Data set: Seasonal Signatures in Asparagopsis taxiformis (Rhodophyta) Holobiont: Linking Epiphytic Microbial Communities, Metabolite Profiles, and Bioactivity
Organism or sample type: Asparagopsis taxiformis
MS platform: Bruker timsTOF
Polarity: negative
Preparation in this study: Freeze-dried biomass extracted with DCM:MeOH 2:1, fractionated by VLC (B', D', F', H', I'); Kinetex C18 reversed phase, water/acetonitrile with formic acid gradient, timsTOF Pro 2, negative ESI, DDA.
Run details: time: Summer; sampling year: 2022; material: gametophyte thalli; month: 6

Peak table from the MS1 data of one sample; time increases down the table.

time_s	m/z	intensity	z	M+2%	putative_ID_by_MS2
640	736.290	4.9e3	1	-
640	673.506	2.9e3	1	-
642	769.548	2.2e4	1	16
642	409.312	4.5e3	-	-
642	419.152	3.7e3	-	-
642	691.287	3.1e3	-	-
642	746.346	2.8e3	-	-
642	659.490	2.6e3	-	-
644	701.594	6.3e5	1	20
644	785.670	3.1e4	1	31
644	417.341	8.9e3	1	-
644	729.626	8.5e3	1	24
644	713.577	5.9e3	-	-
644	196.902	5.6e3	-	-
644	732.296	4.9e3	-	-
644	561.438	4.1e3	1	-
644	539.327	3.8e3	1	-
644	403.325	3.7e3	-	-
644	761.577	3.6e3	1	57
644	485.272	3.6e3	1	49
644	536.353	3.5e3	-	-
646	473.385	3.6e5	1	-
646	533.407	2.6e5	1	-
646	641.573	1.3e5	1	19
646	509.362	1.3e5	1	43
646	654.303	4.0e4	1	-
646	593.374	3.1e4	-	-
646	587.340	2.7e4	1	47
646	653.459	1.8e4	1	51
646	162.983	1.2e4	-	-
646	611.330	8.4e3	1	25
646	240.079	6.5e3	-	-
646	737.471	5.5e3	1	31
646	815.589	5.4e3	-	-
646	931.420	5.1e3	1	42
646	221.067	4.4e3	-	-
646	747.519	4.2e3	-	-
646	739.592	4.0e3	-	-
646	534.303	3.8e3	-	-
646	786.546	3.5e3	-	-
646	679.450	3.2e3	-	-
646	719.487	3.2e3	1	-
646	605.446	2.9e3	1	-
646	515.282	2.6e3	-	-
646	510.263	2.6e3	-	-
648	718.315	1.5e6	1	5
648	704.300	6.4e5	1	5
648	533.352	5.9e4	1	19
648	551.363	2.0e4	-	-
648	598.276	1.9e4	1	-
648	409.012	1.5e4	1	-
648	578.270	7.7e3	1	-
648	773.535	7.1e3	1	-
648	721.499	5.2e3	1	105
648	719.551	4.7e3	1	30
648	801.573	3.9e3	1	-
648	1211.754	3.7e3	1	63
648	696.615	2.9e3	1	-
648	718.902	2.8e3	-	-
648	719.062	2.7e3	-	-
648	979.465	2.7e3	-	-
648	367.162	2.6e3	-	-
650	312.291	3.3e5	1	3
650	677.550	2.5e5	1	49
650	694.271	1.6e5	1	36
650	423.028	6.7e4	1	-
650	336.327	5.7e4	1	-
650	1175.776	3.7e4	1	36
650	396.349	1.5e4	-	-
650	821.646	5.7e3	1	53
650	172.958	5.5e3	-	-
650	638.288	5.3e3	1	-
650	718.599	5.2e3	1	-
650	366.166	4.8e3	-	-
650	1173.761	4.0e3	1	-
650	569.329	3.7e3	1	59
650	706.587	3.4e3	-	-
650	299.045	3.3e3	-	-
650	845.637	3.2e3	-	-
650	537.396	3.2e3	-	-
650	659.294	3.1e3	-	-
650	320.999	2.9e3	-	-
650	365.219	2.8e3	-	-
652	635.453	6.7e4	1	9	C37H63O8-
652	621.438	4.7e4	1	26
652	239.078	3.9e4	-	-
652	611.409	1.6e4	1	39
652	597.368	5.1e3	-	-
652	654.605	4.4e3	1	-
652	816.592	3.1e3	-	-
652	787.555	2.9e3	-	-
652	253.093	2.8e3	-	-
652	700.609	2.7e3	-	-
653	594.377	1.4e4	1	14
653	552.365	9.5e3	1	17
653	677.450	9.3e3	1	-
653	785.542	6.0e3	-	-
653	771.527	4.4e3	1	-
653	527.447	3.8e3	-	-
653	761.505	2.9e3	-	-
